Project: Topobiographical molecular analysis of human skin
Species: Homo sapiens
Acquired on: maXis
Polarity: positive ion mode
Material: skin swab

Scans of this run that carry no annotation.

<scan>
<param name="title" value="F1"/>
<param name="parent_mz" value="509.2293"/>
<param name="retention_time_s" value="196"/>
<m_z>123.054 138.029 140.047 153.052 161.993 181.049 182.053 185.077 187.084 199.059 233.075 272.120 275.086 325.096 325.199 326.092 343.101 344.107 477.324 479.842 506.803 507.250</m_z>
<relInt>4.0 4.3 3.8 5.0 4.5 100.0 6.3 4.0 3.6 14.1 5.1 3.6 3.6 8.8 3.6 5.6 20.8 5.8 4.1 3.6 4.0 5.5</relInt>
</scan>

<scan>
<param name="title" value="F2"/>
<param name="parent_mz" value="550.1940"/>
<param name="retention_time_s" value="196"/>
<m_z>149.060 181.050 188.102 191.070 200.984 233.079 237.990 242.019 269.084 337.105 337.153 338.106 339.058 389.150 402.117 404.232 445.172 479.772 492.281 513.237 513.345 541.681</m_z>
<relInt>9.6 11.7 11.2 9.6 12.2 18.3 10.1 13.2 10.7 100.0 9.6 24.4 10.7 9.6 10.1 10.1 10.7 9.6 11.7 10.1 11.7 10.7</relInt>
</scan>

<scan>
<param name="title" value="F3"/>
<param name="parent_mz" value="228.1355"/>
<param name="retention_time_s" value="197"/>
<m_z>105.033 106.039 109.062 109.103 123.081 133.096 149.060 149.160 150.062 151.067 153.097 159.965 162.013 163.935 183.097 183.194 184.207 193.087 193.123 209.155 211.096</m_z>
<relInt>36.1 2.7 3.8 3.4 3.2 3.8 100.0 3.6 17.8 7.2 3.4 3.4 3.2 2.9 3.8 3.4 3.6 3.2 4.4 3.1 6.0</relInt>
</scan>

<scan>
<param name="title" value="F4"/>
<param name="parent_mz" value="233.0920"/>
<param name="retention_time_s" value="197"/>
<m_z>111.047 123.079 129.058 155.069 173.080 174.143 199.097 206.101 211.083 216.028 216.078 217.108 218.069 218.112 227.011 231.062 231.115</m_z>
<relInt>49.3 13.7 14.4 11.0 100.0 13.7 13.7 15.8 15.1 13.7 15.1 67.8 15.1 24.7 13.0 13.0 13.7</relInt>
</scan>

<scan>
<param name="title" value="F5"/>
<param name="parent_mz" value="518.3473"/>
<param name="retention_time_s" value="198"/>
<m_z>133.096 147.101 153.053 163.075 177.113 185.085 222.066 233.078 235.134 237.096 249.143 296.082 314.089 321.177 341.964 349.137 363.131 373.102 473.289 501.277 502.293 508.156</m_z>
<relInt>56.8 56.8 94.6 54.1 56.8 59.5 64.8 59.5 62.2 73.0 51.4 56.8 100.0 81.1 56.8 62.2 62.2 70.3 56.8 78.4 86.5 54.1</relInt>
</scan>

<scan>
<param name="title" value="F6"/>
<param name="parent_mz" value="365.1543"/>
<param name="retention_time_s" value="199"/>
<m_z>105.069 126.029 135.070 147.052 163.078 185.117 195.092 205.092 205.128 227.092 251.135 291.193 309.165 322.017 340.032 349.193 363.182</m_z>
<relInt>52.5 47.5 50.0 57.5 75.0 37.5 55.0 55.0 42.5 47.5 47.5 75.0 77.5 57.5 52.5 100.0 62.5</relInt>
</scan>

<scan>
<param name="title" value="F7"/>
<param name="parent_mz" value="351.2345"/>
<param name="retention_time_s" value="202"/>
<m_z>96.083 128.060 131.085 137.061 148.086 151.093 217.110 227.200 246.178 258.034 293.139 293.181 306.886 309.038 313.192 321.111 349.198</m_z>
<relInt>81.3 59.4 68.8 56.3 62.5 78.1 65.6 59.4 71.9 84.4 96.9 100.0 68.8 53.1 56.3 78.1 75.0</relInt>
</scan>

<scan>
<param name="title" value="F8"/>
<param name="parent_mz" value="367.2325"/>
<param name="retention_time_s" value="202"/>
<m_z>167.067 185.018 197.108 208.104 222.154 231.088 251.129 252.128 253.165 291.158 292.174 309.164 315.157 317.133 329.224 345.236 365.134 365.191</m_z>
<relInt>6.8 8.1 6.2 7.5 6.2 6.8 12.4 5.5 7.8 8.5 6.2 14.7 6.2 6.2 6.5 7.8 100.0 9.1</relInt>
</scan>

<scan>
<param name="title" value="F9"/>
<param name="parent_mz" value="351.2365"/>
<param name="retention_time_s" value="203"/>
<m_z>192.149 193.076 235.090 235.128 245.000 246.141 275.129 277.105 280.134 293.145 333.229 335.185 349.161 349.198</m_z>
<relInt>22.2 23.3 46.7 21.1 22.2 24.5 36.7 24.5 21.1 20.0 24.5 23.3 17.8 100.0</relInt>
</scan>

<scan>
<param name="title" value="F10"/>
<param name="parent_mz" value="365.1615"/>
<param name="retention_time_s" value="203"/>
<m_z>117.073 135.081 143.115 170.098 171.043 183.100 207.135 227.125 243.100 251.126 264.167 291.148 307.149 309.171 363.175 363.209</m_z>
<relInt>37.7 37.7 35.8 37.7 37.7 37.7 35.8 37.7 35.8 94.3 39.6 24.5 34.0 32.1 100.0 60.4</relInt>
</scan>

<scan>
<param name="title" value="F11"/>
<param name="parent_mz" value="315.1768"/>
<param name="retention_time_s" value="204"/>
<m_z>91.054 105.033 115.054 143.084 149.060 177.094 189.088 194.074 199.073 202.074 211.073 212.081 223.070 225.091 241.093 247.084 253.123 256.825 261.128 279.138 280.138 281.137</m_z>
<relInt>15.2 8.0 8.7 6.5 50.7 5.8 10.1 6.3 8.9 6.0 39.4 8.9 10.1 16.9 11.1 5.8 7.0 6.0 6.3 100.0 26.3 7.5</relInt>
</scan>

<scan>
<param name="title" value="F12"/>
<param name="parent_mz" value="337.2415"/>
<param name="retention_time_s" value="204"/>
<m_z>103.071 111.043 129.088 130.102 133.092 138.071 147.101 189.983 193.123 220.106 275.175 278.118 291.159 293.147 297.109 300.070 306.166 312.115 335.103 335.180</m_z>
<relInt>14.2 13.0 11.8 11.8 14.8 13.0 13.6 14.8 13.0 11.2 14.2 11.8 18.3 11.8 13.0 11.2 11.2 11.8 10.7 100.0</relInt>
</scan>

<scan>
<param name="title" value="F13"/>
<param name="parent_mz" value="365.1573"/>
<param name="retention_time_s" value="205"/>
<m_z>105.032 143.085 145.029 149.021 150.984 159.081 161.103 181.053 185.119 203.104 209.120 222.119 232.893 234.005 308.127 309.169 322.052 349.184 349.232 363.137 363.175 363.220</m_z>
<relInt>65.6 59.4 71.9 65.6 59.4 59.4 75.0 59.4 59.4 59.4 65.6 75.0 71.9 62.5 65.6 100.0 62.5 65.6 84.4 62.5 87.5 93.8</relInt>
</scan>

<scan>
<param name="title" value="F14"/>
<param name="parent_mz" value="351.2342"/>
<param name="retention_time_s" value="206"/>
<m_z>103.078 105.036 147.102 151.099 173.074 189.096 191.059 201.136 209.076 214.076 221.098 235.093 236.101 249.111 274.141 274.190 277.160 294.137 307.139 333.206 335.175 349.200</m_z>
<relInt>34.9 30.3 65.2 30.3 34.9 30.3 30.3 37.9 47.0 33.3 33.3 100.0 37.9 39.4 36.4 31.8 31.8 34.9 33.3 89.4 34.9 43.9</relInt>
</scan>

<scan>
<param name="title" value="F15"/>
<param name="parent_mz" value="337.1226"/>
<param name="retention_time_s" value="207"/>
<m_z>184.056 198.960 239.040 249.022 257.846 285.084 291.237 295.087 299.299 302.078 319.289 335.185</m_z>
<relInt>36.2 43.1 32.8 32.8 34.5 36.2 37.9 41.4 36.2 32.8 34.5 100.0</relInt>
</scan>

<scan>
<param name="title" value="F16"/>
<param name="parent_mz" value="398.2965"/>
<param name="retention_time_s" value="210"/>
<m_z>103.076 117.090 129.091 133.088 143.089 147.101 147.900 167.034 173.116 174.124 177.112 185.121 205.142 209.120 218.152 223.086 235.153 260.085 279.178 293.194 366.113 381.250</m_z>
<relInt>100.0 22.4 44.0 21.6 19.8 82.8 19.8 20.7 37.9 27.6 35.4 20.7 19.8 19.0 19.8 20.7 19.0 21.6 27.6 19.0 24.1 40.5</relInt>
</scan>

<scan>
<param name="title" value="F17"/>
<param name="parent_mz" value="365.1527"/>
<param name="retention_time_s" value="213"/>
<m_z>95.082 133.097 134.034 139.068 149.063 167.070 168.107 176.936 179.020 185.112 189.096 195.098 285.071 292.205 333.164 341.181 363.179 363.226</m_z>
<relInt>78.6 64.3 75.0 67.9 75.0 67.9 67.9 67.9 67.9 78.6 67.9 60.7 71.4 75.0 67.9 75.0 100.0 75.0</relInt>
</scan>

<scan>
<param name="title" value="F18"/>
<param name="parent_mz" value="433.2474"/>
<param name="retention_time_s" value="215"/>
<m_z>107.049 131.050 133.064 147.080 149.058 158.070 173.060 184.089 185.062 187.112 199.111 201.131 213.128 283.170 307.168 308.174 349.179 350.186 351.178 361.179 362.183 379.188</m_z>
<relInt>51.3 29.4 12.5 8.3 12.2 8.3 11.0 8.3 12.8 17.8 10.7 8.3 17.8 9.5 100.0 23.4 13.4 8.3 10.1 27.3 14.5 9.8</relInt>
</scan>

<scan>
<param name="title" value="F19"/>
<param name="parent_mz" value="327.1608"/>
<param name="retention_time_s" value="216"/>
<m_z>123.119 143.106 147.118 161.093 161.136 165.171 195.001 219.086 223.134 255.181 258.018 267.220 267.266 277.082 285.277 286.280 287.277 296.133 303.290 304.287 313.209 314.166</m_z>
<relInt>18.8 20.5 19.6 17.1 23.1 20.5 17.9 17.9 17.9 23.1 19.6 21.4 19.6 19.6 100.0 41.9 17.9 17.9 44.4 19.6 17.9 17.9</relInt>
</scan>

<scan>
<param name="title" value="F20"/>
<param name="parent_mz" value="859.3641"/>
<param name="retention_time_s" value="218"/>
<m_z>151.072 161.096 203.070 205.091 209.126 218.096 219.145 249.090 265.110 269.085 285.162 309.165 337.102 397.161 409.056 441.151 442.121 442.157 443.148 488.263 615.353 628.113</m_z>
<relInt>8.8 8.5 7.7 8.5 11.9 11.2 8.5 10.0 22.3 8.8 8.5 7.7 9.6 9.2 8.8 100.0 11.5 12.3 10.0 9.2 11.5 10.0</relInt>
</scan>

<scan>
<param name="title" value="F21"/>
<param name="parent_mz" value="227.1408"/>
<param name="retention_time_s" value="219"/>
<m_z>95.086 101.948 107.049 115.076 121.102 126.953 127.092 133.101 135.117 142.975 143.959 145.101 155.166 163.113 164.123 166.036 181.124 181.950 186.956 203.070 209.117 210.118</m_z>
<relInt>36.4 26.1 25.0 29.6 38.6 23.9 26.1 25.0 72.7 26.1 28.4 67.0 23.9 100.0 26.1 32.9 42.1 38.6 84.1 23.9 52.3 70.4</relInt>
</scan>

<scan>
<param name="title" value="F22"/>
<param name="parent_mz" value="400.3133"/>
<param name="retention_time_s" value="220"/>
<m_z>99.044 103.077 131.105 133.085 147.101 175.058 175.132 177.111 181.123 191.129 208.133 227.139 235.153 250.150 291.067 297.188 341.212 345.255 380.217 383.265 384.270 385.273</m_z>
<relInt>20.5 47.9 65.0 24.8 80.4 22.2 68.4 37.6 20.5 46.2 20.5 38.5 31.6 20.5 20.5 32.5 23.1 35.1 23.1 100.0 22.2 30.8</relInt>
</scan>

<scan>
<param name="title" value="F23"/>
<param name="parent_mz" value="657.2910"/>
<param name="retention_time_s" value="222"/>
<m_z>105.071 107.051 108.051 119.086 140.048 153.055 181.049 182.051 199.061 200.052 249.148 324.190 338.195 341.714 343.103 351.209 405.173 429.234 465.124 523.326 584.045 588.353</m_z>
<relInt>9.4 10.2 17.6 11.1 14.8 10.7 100.0 14.8 12.7 9.4 9.0 12.3 9.4 9.0 22.9 11.5 10.7 9.4 9.4 9.4 9.0 9.0</relInt>
</scan>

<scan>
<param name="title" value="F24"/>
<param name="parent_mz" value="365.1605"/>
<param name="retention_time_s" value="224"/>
<m_z>105.067 122.031 124.122 166.105 183.068 195.099 205.126 234.982 243.097 249.151 250.137 277.112 331.197 350.197 363.182 363.211</m_z>
<relInt>33.9 37.5 35.7 51.8 35.7 100.0 37.5 39.3 33.9 28.6 35.7 57.2 37.5 33.9 44.7 64.3</relInt>
</scan>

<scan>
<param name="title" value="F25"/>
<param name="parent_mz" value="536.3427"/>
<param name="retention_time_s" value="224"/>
<m_z>117.058 122.101 125.096 179.103 211.060 219.086 263.098 311.112 349.940 365.135 365.169 367.196 368.199 446.210 451.094 485.223 493.270 500.308 530.848 533.299 533.360 534.271</m_z>
<relInt>52.2 41.3 52.2 45.7 43.5 47.8 47.8 41.3 45.7 65.2 45.7 47.8 43.5 45.7 43.5 52.2 69.5 47.8 56.5 63.1 100.0 63.1</relInt>
</scan>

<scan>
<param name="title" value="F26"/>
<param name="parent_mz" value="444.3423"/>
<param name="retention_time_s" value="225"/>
<m_z>131.107 132.114 133.103 134.089 147.104 155.072 175.132 177.114 183.143 191.129 206.047 207.047 209.115 227.123 245.159 249.078 320.107 378.103 385.238 425.241 427.291 429.194</m_z>
<relInt>100.0 22.7 23.7 22.7 51.5 21.7 43.3 34.0 22.7 23.7 21.7 23.7 26.8 37.1 26.8 22.7 22.7 26.8 38.2 23.7 94.8 37.1</relInt>
</scan>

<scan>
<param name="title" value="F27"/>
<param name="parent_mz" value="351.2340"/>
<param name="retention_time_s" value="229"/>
<m_z>127.078 134.038 142.975 147.099 153.090 167.108 180.075 184.150 197.124 197.996 209.077 217.163 251.125 256.067 262.096 274.134 281.040 291.173 312.041 312.716 326.057 349.200</m_z>
<relInt>14.8 17.6 15.5 25.4 15.5 16.9 14.1 14.8 14.8 13.4 13.4 15.5 14.1 15.5 15.5 16.9 18.3 16.2 16.9 17.6 14.8 100.0</relInt>
</scan>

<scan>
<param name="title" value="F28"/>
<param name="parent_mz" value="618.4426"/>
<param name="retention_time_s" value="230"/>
<m_z>103.073 147.081 158.112 173.119 178.146 229.149 238.131 272.159 303.188 320.936 323.184 343.977 372.035 400.925 441.664 441.722 510.295 525.289 580.331 583.314 614.529 616.359</m_z>
<relInt>100.0 68.7 75.0 65.6 84.4 65.6 81.2 87.5 71.8 81.2 75.0 68.7 68.7 78.1 75.0 84.4 71.8 75.0 71.8 68.7 87.5 78.1</relInt>
</scan>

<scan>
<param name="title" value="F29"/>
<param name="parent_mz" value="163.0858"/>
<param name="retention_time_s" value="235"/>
<m_z>89.056 99.050 105.033 106.040 107.038 116.059 132.057 145.103 159.010</m_z>
<relInt>11.2 17.4 100.0 19.7 13.5 14.0 10.7 11.8 10.7</relInt>
</scan>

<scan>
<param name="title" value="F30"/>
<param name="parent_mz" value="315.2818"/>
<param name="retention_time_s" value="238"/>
<m_z>96.087 105.033 106.041 107.049 127.074 149.059 150.059 187.142 209.117 212.200 213.205 214.201 242.109 269.062</m_z>
<relInt>3.3 3.8 3.6 3.8 3.4 23.2 4.5 4.3 3.3 100.0 15.0 3.1 3.6 4.3</relInt>
</scan>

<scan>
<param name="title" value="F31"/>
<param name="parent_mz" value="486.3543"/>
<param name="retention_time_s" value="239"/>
<m_z>103.076 104.077 109.068 117.089 133.087 147.102 149.060 152.039 157.091 159.098 181.082 189.108 219.048 223.141 224.073 289.144 295.187 327.212 367.226 461.153 469.152 479.716</m_z>
<relInt>100.0 15.0 17.8 22.1 25.0 57.9 14.3 17.1 16.4 15.7 15.0 17.1 14.3 17.1 14.3 15.0 15.0 17.1 16.4 18.6 21.4 15.7</relInt>
</scan>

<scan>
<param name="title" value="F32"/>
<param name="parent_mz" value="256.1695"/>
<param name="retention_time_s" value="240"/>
<m_z>105.034 163.075 164.080 165.080 177.070 239.128 245.094 256.169</m_z>
<relInt>20.6 100.0 10.4 3.8 2.8 3.6 2.7 2.7</relInt>
</scan>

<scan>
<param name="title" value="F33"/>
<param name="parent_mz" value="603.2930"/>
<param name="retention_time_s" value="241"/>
<m_z>145.082 197.010 215.024 219.125 249.154 261.110 262.122 273.105 287.210 296.160 320.182 363.184 365.135 366.142 385.133 387.055 401.248 443.178 444.045 445.240 500.681 553.404</m_z>
<relInt>6.6 6.6 7.9 7.0 8.5 14.9 7.9 7.0 7.0 7.3 7.0 10.1 100.0 18.7 8.5 7.0 7.0 7.0 8.9 7.6 7.3 7.0</relInt>
</scan>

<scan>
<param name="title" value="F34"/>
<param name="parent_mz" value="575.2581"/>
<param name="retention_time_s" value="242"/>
<m_z>148.055 152.986 220.150 234.081 243.143 247.074 261.110 262.111 265.118 279.097 316.107 337.103 338.101 340.070 365.145 374.089 508.285 516.670 535.356 544.164 557.368 573.674</m_z>
<relInt>8.3 8.9 6.4 6.4 7.0 7.3 50.6 7.3 6.4 6.7 6.4 100.0 17.2 7.3 10.8 8.3 6.7 6.4 6.7 7.6 6.4 7.0</relInt>
</scan>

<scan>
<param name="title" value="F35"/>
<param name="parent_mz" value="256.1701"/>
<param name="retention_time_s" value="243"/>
<m_z>95.086 97.062 101.061 105.033 106.036 121.104 133.099 137.129 149.009 159.166 163.076 164.080 165.078 167.139 173.129 201.187 221.154 232.050 234.970 239.123 245.100 246.125</m_z>
<relInt>5.6 4.3 4.5 23.5 6.1 4.3 4.5 4.7 6.1 4.7 100.0 14.0 5.0 4.3 5.2 4.7 4.7 6.1 5.2 8.6 4.7 4.7</relInt>
</scan>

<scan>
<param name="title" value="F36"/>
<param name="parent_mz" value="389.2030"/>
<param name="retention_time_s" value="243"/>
<m_z>83.043 112.050 127.071 137.059 149.024 150.064 155.071 156.073 161.131 170.056 173.081 204.108 217.105 218.114 236.077 256.134 261.137 284.253 284.293 317.055 345.154 349.152</m_z>
<relInt>16.3 14.4 16.3 25.5 14.4 14.4 100.0 26.8 14.4 16.3 41.8 14.4 35.9 18.3 14.4 16.3 39.2 14.4 15.0 17.6 41.2 15.0</relInt>
</scan>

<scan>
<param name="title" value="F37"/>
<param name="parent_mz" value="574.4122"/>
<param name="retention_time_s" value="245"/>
<m_z>99.066 103.073 111.045 119.090 129.056 141.115 147.102 182.071 184.121 189.997 190.120 191.134 217.110 239.145 261.112 338.223 368.223 376.075 481.237 482.241 555.155 572.289</m_z>
<relInt>40.4 44.6 53.2 46.8 40.4 100.0 87.2 55.3 51.0 46.8 51.0 51.0 42.5 55.3 44.6 44.6 53.2 44.6 44.6 42.5 42.5 57.4</relInt>
</scan>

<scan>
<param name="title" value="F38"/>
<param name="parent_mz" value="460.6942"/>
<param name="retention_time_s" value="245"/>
<m_z>93.045 154.030 180.048 189.042 190.043 195.765 200.035 222.074 243.069 244.067 245.066 246.091 248.067 257.051 301.184 357.091 377.087 423.229 441.188 443.259 457.197 458.196</m_z>
<relInt>7.0 6.4 6.1 6.4 6.1 6.4 6.1 5.6 5.6 100.0 25.7 5.6 12.3 5.6 7.0 6.7 9.6 6.1 7.0 7.2 13.4 71.7</relInt>
</scan>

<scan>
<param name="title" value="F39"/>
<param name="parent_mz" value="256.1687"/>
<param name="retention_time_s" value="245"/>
<m_z>105.033 106.038 117.090 123.043 163.075 164.078 239.127</m_z>
<relInt>17.2 2.0 16.9 3.4 100.0 9.9 5.7</relInt>
</scan>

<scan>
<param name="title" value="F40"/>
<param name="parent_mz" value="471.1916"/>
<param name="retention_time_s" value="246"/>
<m_z>122.953 146.094 174.994 181.085 234.951 261.107 262.113 314.159 319.062 347.100 351.112 354.150 354.234 354.653 396.092 416.115 417.117 429.087 469.193</m_z>
<relInt>69.0 69.0 72.4 75.9 75.9 100.0 55.2 96.6 75.9 75.9 75.9 69.0 65.5 65.5 72.4 62.1 65.5 65.5 44.8</relInt>
</scan>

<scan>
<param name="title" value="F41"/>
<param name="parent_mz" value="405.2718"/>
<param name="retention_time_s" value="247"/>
<m_z>107.087 125.095 126.103 153.087 171.100 189.111 199.140 203.141 217.144 227.127 245.138 246.137 261.108 357.117 362.033 369.042 369.229 371.219 385.280 387.240 388.243 389.189</m_z>
<relInt>9.6 14.9 10.4 12.5 17.7 20.1 8.8 10.0 92.0 57.8 57.0 8.8 10.4 10.8 9.6 10.4 24.9 13.3 9.6 100.0 20.5 13.3</relInt>
</scan>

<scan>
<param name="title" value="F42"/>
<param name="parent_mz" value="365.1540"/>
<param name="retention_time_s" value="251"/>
<m_z>109.066 131.083 132.986 181.216 187.119 191.031 195.114 240.081 243.089 245.134 265.163 278.911 335.094 363.176</m_z>
<relInt>65.6 81.2 62.5 84.4 100.0 59.4 68.7 65.6 68.7 65.6 65.6 59.4 59.4 43.8</relInt>
</scan>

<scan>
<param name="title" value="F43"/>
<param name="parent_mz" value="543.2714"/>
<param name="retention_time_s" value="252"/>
<m_z>103.023 107.071 127.112 142.092 180.075 238.131 241.049 271.107 271.157 288.262 308.155 412.170 431.119 436.166 445.248 480.488 480.844 498.496 500.480 507.498 523.278 524.154</m_z>
<relInt>29.9 28.4 28.4 28.4 28.4 40.3 34.3 35.8 32.8 29.9 34.3 32.8 41.8 35.8 32.8 37.3 34.3 44.8 29.9 100.0 46.3 29.9</relInt>
</scan>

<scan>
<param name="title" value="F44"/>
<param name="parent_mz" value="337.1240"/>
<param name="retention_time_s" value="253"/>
<m_z>92.060 110.069 139.037 151.082 163.077 185.099 251.122 317.169 335.218</m_z>
<relInt>25.3 25.3 30.1 32.5 24.1 25.3 25.3 16.9 100.0</relInt>
</scan>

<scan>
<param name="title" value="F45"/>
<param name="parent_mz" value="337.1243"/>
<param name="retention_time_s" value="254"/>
<m_z>95.086 111.118 239.148 253.054 284.055 291.189 297.040 301.187 315.037 321.214 335.136 335.180 335.223</m_z>
<relInt>61.1 58.3 66.7 61.1 55.5 63.8 52.8 58.3 55.5 61.1 38.9 91.6 100.0</relInt>
</scan>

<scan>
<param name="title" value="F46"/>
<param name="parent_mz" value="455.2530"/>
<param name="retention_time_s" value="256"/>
<m_z>107.045 136.076 208.024 213.069 219.077 227.128 230.098 234.160 239.087 253.152 259.096 267.984 301.101 313.201 315.913 346.046 351.019 365.218 375.090 417.234 438.270 453.234</m_z>
<relInt>40.4 36.5 44.2 40.4 38.4 42.3 50.0 36.5 100.0 42.3 25.0 42.3 40.4 48.1 42.3 42.3 36.5 40.4 42.3 30.8 36.5 38.4</relInt>
</scan>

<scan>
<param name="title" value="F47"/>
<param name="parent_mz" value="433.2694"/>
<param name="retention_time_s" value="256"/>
<m_z>97.101 107.084 109.101 125.096 166.067 171.004 171.101 189.116 225.080 227.128 228.132 231.130 237.129 245.138 246.140 269.180 397.223 398.224 399.255 415.233 416.238 417.241</m_z>
<relInt>7.3 4.7 4.7 10.5 6.2 5.3 10.0 14.3 4.9 45.5 10.3 4.7 5.3 100.0 15.2 4.7 31.2 5.6 5.6 54.3 8.8 9.6</relInt>
</scan>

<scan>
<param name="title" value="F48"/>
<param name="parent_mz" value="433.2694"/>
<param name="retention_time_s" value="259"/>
<m_z>117.068 122.081 125.095 142.083 166.115 171.101 189.113 227.128 228.127 239.084 245.139 247.150 333.095 358.663 371.736 397.223 398.227 415.233 416.238 417.252 418.245 431.229</m_z>
<relInt>3.8 4.0 7.2 4.0 4.5 9.1 5.4 70.3 10.8 4.3 37.0 6.1 4.3 3.8 3.8 33.3 9.6 100.0 17.9 8.8 5.1 4.3</relInt>
</scan>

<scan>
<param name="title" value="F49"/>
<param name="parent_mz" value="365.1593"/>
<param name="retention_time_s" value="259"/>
<m_z>123.083 201.159 225.151 232.144 242.936 243.094 245.100 259.057 261.109 274.085 330.246</m_z>
<relInt>96.0 88.0 84.0 76.0 100.0 92.0 88.0 92.0 88.0 88.0 76.0</relInt>
</scan>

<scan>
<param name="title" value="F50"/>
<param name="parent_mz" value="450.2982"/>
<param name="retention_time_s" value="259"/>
<m_z>101.094 125.096 132.057 171.100 189.110 223.003 227.129 228.132 229.140 233.081 245.137 246.139 257.150 301.180 302.113 333.157 397.221 398.226 415.232 416.232 417.234 433.210</m_z>
<relInt>4.8 6.0 4.2 12.7 4.2 4.2 62.1 6.4 5.0 5.8 31.2 4.4 4.6 4.4 4.8 4.6 19.3 6.2 100.0 27.4 6.4 17.7</relInt>
</scan>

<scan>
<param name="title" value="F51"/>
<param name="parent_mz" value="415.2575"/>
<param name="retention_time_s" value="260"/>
<m_z>97.101 142.081 146.032 155.111 165.089 171.104 189.109 191.144 219.139 225.116 226.063 227.127 228.131 261.120 284.907 297.215 379.247 381.300 395.246 397.224 398.656 401.205</m_z>
<relInt>20.4 19.4 21.4 24.3 24.3 69.0 35.0 21.4 20.4 20.4 21.4 100.0 18.4 18.4 23.3 18.4 28.2 22.3 16.5 43.7 18.4 20.4</relInt>
</scan>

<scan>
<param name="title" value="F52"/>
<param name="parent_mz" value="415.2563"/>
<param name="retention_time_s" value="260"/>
<m_z>98.106 124.082 125.099 131.083 135.076 141.026 171.101 183.136 189.112 209.118 209.158 227.129 228.129 241.142 252.233 327.265 332.120 369.192 379.258 395.360 396.286 397.220</m_z>
<relInt>18.9 18.9 22.8 18.1 18.9 16.5 36.2 17.3 46.5 17.3 21.3 100.0 24.4 16.5 16.5 15.8 21.3 17.3 18.1 18.1 16.5 25.2</relInt>
</scan>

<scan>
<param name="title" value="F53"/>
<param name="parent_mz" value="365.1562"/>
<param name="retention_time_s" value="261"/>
<m_z>141.021 141.127 149.053 155.109 164.082 165.089 177.126 213.136 219.091 230.095 232.099 237.098 238.082 243.098 243.156 263.131 298.134 345.144 363.204 363.262</m_z>
<relInt>53.9 51.3 51.3 64.1 51.3 51.3 51.3 66.7 82.0 51.3 51.3 97.5 59.0 43.6 48.7 48.7 48.7 56.4 100.0 41.0</relInt>
</scan>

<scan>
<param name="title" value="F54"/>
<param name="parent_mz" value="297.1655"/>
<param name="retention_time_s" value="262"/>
<m_z>107.049 107.088 108.053 115.076 133.065 134.066 137.101 137.131 139.112 140.966 173.090 175.150 205.123 214.144 231.176 235.098 239.200 239.236 255.169 257.249 274.134 290.152</m_z>
<relInt>100.0 3.4 10.3 3.1 13.2 7.0 3.4 7.0 3.8 3.4 3.1 3.2 3.7 3.4 3.4 3.1 3.4 5.3 8.9 17.9 3.5 3.2</relInt>
</scan>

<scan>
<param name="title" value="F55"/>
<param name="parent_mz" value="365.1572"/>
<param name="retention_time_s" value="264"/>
<m_z>111.045 135.078 149.021 159.111 164.105 167.073 181.093 225.146 243.096 293.120 308.194 313.103 315.083 329.145 343.178 345.199 363.171 363.208</m_z>
<relInt>45.1 47.0 37.2 37.2 37.2 37.2 37.2 37.2 100.0 37.2 45.1 43.1 39.2 43.1 37.2 37.2 43.1 92.1</relInt>
</scan>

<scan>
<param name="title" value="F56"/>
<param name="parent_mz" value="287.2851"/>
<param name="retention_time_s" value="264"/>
<m_z>113.057 122.105 125.092 133.972 135.113 152.031 155.104 192.071 193.120 199.064 213.054 226.217 227.221 228.222 235.101 235.209 265.095 266.138 270.243 271.203 272.258 285.272</m_z>
<relInt>4.3 5.0 4.5 5.4 4.5 4.3 5.6 4.8 4.5 4.3 4.5 100.0 13.9 8.7 5.4 5.0 4.5 5.0 10.6 4.8 5.0 9.7</relInt>
</scan>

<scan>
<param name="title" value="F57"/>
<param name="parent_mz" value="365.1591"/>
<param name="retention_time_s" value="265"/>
<m_z>107.084 141.087 169.124 183.140 208.153 227.125 243.028 245.165 275.129 275.152 307.189 317.064 325.210</m_z>
<relInt>64.5 70.9 70.9 61.3 70.9 74.2 77.4 87.1 61.3 64.5 67.7 58.0 100.0</relInt>
</scan>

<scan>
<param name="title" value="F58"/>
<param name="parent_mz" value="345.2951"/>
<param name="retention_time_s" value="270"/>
<m_z>91.058 93.880 105.032 106.036 113.097 118.086 144.917 163.074 163.133 164.076 191.122 213.142 215.108 217.049 226.216 227.221 293.221 309.211</m_z>
<relInt>4.2 4.6 8.2 4.6 3.8 4.4 3.6 36.3 4.0 6.9 4.6 3.8 4.2 3.8 100.0 23.9 7.6 4.0</relInt>
</scan>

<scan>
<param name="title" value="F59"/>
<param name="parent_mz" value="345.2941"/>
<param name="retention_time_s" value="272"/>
<m_z>105.033 150.103 154.056 156.108 163.075 163.108 164.079 165.075 177.110 226.216 227.219 228.001 257.198 277.903 291.196 293.207 295.114 309.206 311.220 326.172 329.285 343.269</m_z>
<relInt>15.0 5.1 4.6 5.6 38.5 4.6 7.3 4.1 6.1 100.0 17.2 4.8 5.3 5.3 4.6 4.8 5.6 5.6 7.3 4.8 5.3 5.8</relInt>
</scan>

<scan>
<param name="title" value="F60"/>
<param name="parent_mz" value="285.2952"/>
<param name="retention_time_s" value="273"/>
<m_z>103.074 107.088 109.101 118.088 125.089 131.109 135.115 139.112 168.012 172.126 191.180 199.140 227.176 240.231 241.238 249.179 263.105 279.058 283.150 283.261</m_z>
<relInt>8.3 7.1 7.1 7.4 6.7 5.4 6.1 12.8 6.4 9.0 11.5 6.4 6.1 100.0 31.1 7.1 6.1 6.7 5.8 6.4</relInt>
</scan>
